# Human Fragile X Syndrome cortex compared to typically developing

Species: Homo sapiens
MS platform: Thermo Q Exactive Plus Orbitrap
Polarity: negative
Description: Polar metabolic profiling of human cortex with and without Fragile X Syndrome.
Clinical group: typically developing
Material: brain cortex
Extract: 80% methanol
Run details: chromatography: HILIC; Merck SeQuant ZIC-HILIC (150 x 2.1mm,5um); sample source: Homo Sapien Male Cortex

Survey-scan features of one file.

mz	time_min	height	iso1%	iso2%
130.040	6.15	1.2e5	-	-
136.051	6.15	1.2e5	-	-
338.073	6.15	1.2e5	-	-
150.066	6.15	1.1e5	-	-
186.078	6.15	1.1e5	-	-
134.035	6.15	1.1e5	-	-
841.857	6.15	1.1e5	-	-
122.035	6.15	1.0e5	-	-
84.044	6.15	9.7e4	-	-
144.056	6.15	9.2e4	-	-
147.067	6.15	8.2e4	-	-
137.035	6.15	7.2e4	-	-
93.008	6.15	6.5e4	-	-
175.062	6.15	6.4e4	-	-
162.066	6.15	6.3e4	-	-
198.078	6.15	6.2e4	-	-
124.050	6.15	6.0e4	-	-
177.077	6.15	5.3e4	-	-
104.034	6.15	5.0e4	-	-
110.035	6.15	5.0e4	-	-
201.077	6.15	4.5e4	-	-
200.093	6.15	4.3e4	-	-
114.018	6.15	3.9e4	-	-
125.034	6.15	3.6e4	-	-
135.055	6.15	3.6e4	-	-
466.151	6.16	3.9e4	-	-
947.788	6.18	1.2e5	24	-
256.094	6.18	1.1e5	-	-
223.009	6.18	6.2e4	-	-
148.062	6.18	5.9e4	-	-
273.110	6.18	4.7e4	-	-
93.044	6.18	3.7e4	-	-
114.055	6.20	2.5e5	-	-
74.023	6.20	2.1e5	-	-
79.956	6.20	1.5e5	-	-
203.067	6.20	9.6e4	-	-
105.099	6.20	9.2e4	-	-
176.001	6.20	5.5e4	-	-
124.985	6.20	4.4e4	-	-
225.024	6.20	4.3e4	-	-
242.078	6.23	1.9e5	14	-
116.034	6.23	1.8e5	-	-
367.136	6.23	7.0e4	-	-
131.034	6.23	6.0e4	-	-
89.014	6.23	5.3e4	-	-
129.018	6.25	3.9e5	-	-
183.077	6.25	6.5e4	-	-
124.985	6.25	6.3e4	-	-
293.115	6.25	5.1e4	27	-
168.049	6.25	4.0e4	-	-
121.049	6.28	1.5e5	-	-
346.082	6.30	1.5e5	-	-
185.021	6.30	1.1e5	-	-
317.018	6.30	8.9e4	-	-
74.992	6.30	6.3e4	-	-
174.016	6.30	5.9e4	-	-
948.875	6.30	4.2e4	-	-
347.995	6.30	3.6e4	-	-
399.108	6.30	5.4e4	-	-
79.956	6.32	2.4e5	-	-
106.980	6.32	2.3e5	-	-
154.946	6.32	1.8e5	-	-
125.990	6.32	9.1e4	-	-
113.023	6.32	4.7e4	-	-
153.091	6.32	4.2e4	-	-
124.049	6.32	3.9e4	-	-
318.932	6.32	3.6e4	-	-
130.040	6.35	5.4e4	-	-
127.075	6.35	5.2e4	-	-
127.050	6.35	4.4e4	-	-
146.081	6.37	7.6e4	-	-
96.044	6.37	6.8e4	-	-
223.028	6.37	5.6e4	-	-
201.124	6.37	4.1e4	-	-
93.008	6.37	3.6e4	-	-
132.056	6.40	3.8e5	-	-
158.045	6.40	2.9e5	-	-
185.092	6.40	2.8e5	-	-
83.024	6.40	2.3e5	-	-
145.051	6.40	2.0e5	-	-
120.056	6.40	1.6e5	-	-
189.087	6.40	1.6e5	-	-
148.051	6.40	1.5e5	-	-
105.045	6.40	1.3e5	-	-
155.045	6.40	1.2e5	-	-
131.035	6.40	1.1e5	-	-
118.040	6.40	1.0e5	-	-
175.062	6.40	8.4e4	-	-
147.067	6.40	7.6e4	-	-
146.071	6.40	6.6e4	-	-
125.035	6.40	5.4e4	-	-
265.044	6.40	4.8e4	7	-
86.023	6.40	4.2e4	-	-
391.572	6.40	3.8e4	-	-
277.025	6.42	3.7e5	-	-
359.077	6.42	4.7e4	-	-
184.004	6.42	4.6e4	-	-
129.018	6.44	3.7e5	8	-
89.020	6.44	1.4e5	-	-
89.031	6.44	5.2e4	-	-
116.066	6.44	4.1e4	-	-
785.155	6.47	3.9e4	-	-
165.076	6.49	2.2e5	-	-
326.088	6.49	2.1e5	15	-
971.908	6.49	1.1e5	-	-
171.040	6.49	1.0e5	-	-
417.078	6.49	5.7e4	14	-
258.182	6.49	4.1e4	-	-
365.999	6.50	8.2e4	19	9
153.029	6.52	2.8e5	-	-
413.124	6.52	1.8e5	-	-
151.015	6.52	5.9e4	-	-
162.957	6.52	5.4e4	-	-
133.991	6.52	4.2e4	-	-
215.067	6.52	3.7e4	-	-
151.018	6.54	3.0e5	-	-
131.090	6.54	2.9e5	-	-
103.039	6.54	2.8e5	-	-
366.050	6.54	2.2e5	13	-
154.946	6.54	1.7e5	-	-
233.078	6.54	1.1e5	-	-
151.016	6.54	1.0e5	-	-
784.152	6.54	1.0e5	-	-
116.075	6.54	8.1e4	-	-
117.055	6.54	5.7e4	-	-
118.075	6.54	5.7e4	-	-
173.056	6.56	1.5e5	-	-
143.045	6.56	1.3e5	-	-
116.066	6.56	7.4e4	-	-
128.071	6.56	4.4e4	-	-
426.119	6.57	5.7e4	16	-
157.051	6.59	9.7e4	-	-
148.051	6.59	9.2e4	-	-
236.060	6.59	8.1e4	-	-
116.067	6.59	6.5e4	-	-
134.035	6.59	6.3e4	-	-
93.008	6.59	4.2e4	-	-
187.061	6.59	3.9e4	-	-
110.035	6.59	3.6e4	-	-
213.000	6.61	1.1e5	-	-
347.024	6.61	1.1e5	14	-
973.877	6.61	1.1e5	36	-
151.085	6.61	8.7e4	-	-
150.964	6.61	7.7e4	-	-
191.005	6.61	5.2e4	-	-
238.039	6.61	4.9e4	-	-
362.114	6.61	4.7e4	-	-
213.143	6.61	3.8e4	-	-
215.103	6.64	2.6e5	-	-
341.016	6.64	7.8e4	-	-
89.020	6.66	1.4e5	-	-
303.060	6.66	9.5e4	-	-
232.082	6.66	7.9e4	-	-
308.099	6.66	4.6e4	-	-
305.029	6.68	1.3e5	-	-
154.086	6.68	7.3e4	-	-
327.012	6.68	6.3e4	-	-
477.218	6.68	6.2e4	-	-
89.032	6.68	6.0e4	-	-
188.981	6.68	5.2e4	-	-
117.068	6.68	5.0e4	-	-
374.086	6.68	4.8e4	-	-
133.015	6.68	4.5e4	-	-
174.011	6.68	4.2e4	-	-
150.017	6.68	3.8e4	-	-
135.030	6.68	3.7e4	-	-
95.979	6.71	1.5e5	-	-
185.056	6.71	7.9e4	-	-
463.203	6.71	7.0e4	29	-
225.099	6.71	6.0e4	-	-
194.905	6.71	4.1e4	-	-
345.023	6.71	4.0e4	-	-
131.070	6.71	3.8e4	-	-
110.975	6.71	3.6e4	-	-
279.099	6.73	1.3e5	-	-
151.006	6.73	8.2e4	-	-
78.958	6.73	8.2e4	-	-
456.100	6.73	6.7e4	-	-
110.999	6.73	5.2e4	-	-
116.067	6.73	4.9e4	-	-
189.131	6.73	4.4e4	-	-
294.994	6.76	1.3e5	-	-
151.085	6.76	8.1e4	-	-
261.088	6.76	5.2e4	-	-
417.182	6.76	5.0e4	-	-
175.115	6.76	4.8e4	-	-
931.496	6.76	4.0e4	-	-
151.060	6.78	3.4e5	-	-
153.998	6.78	5.7e4	-	-
115.002	6.78	3.8e4	-	-
389.158	6.78	3.9e4	-	-
151.020	6.80	2.1e5	-	-
214.021	6.80	6.0e4	-	-
372.971	6.83	7.1e4	-	-
151.012	6.83	6.3e4	-	-
121.050	6.83	4.9e4	-	-
304.066	6.83	4.6e4	-	-
376.064	6.83	3.9e4	-	-
115.075	6.85	2.8e5	-	-
103.039	6.85	2.5e5	-	-
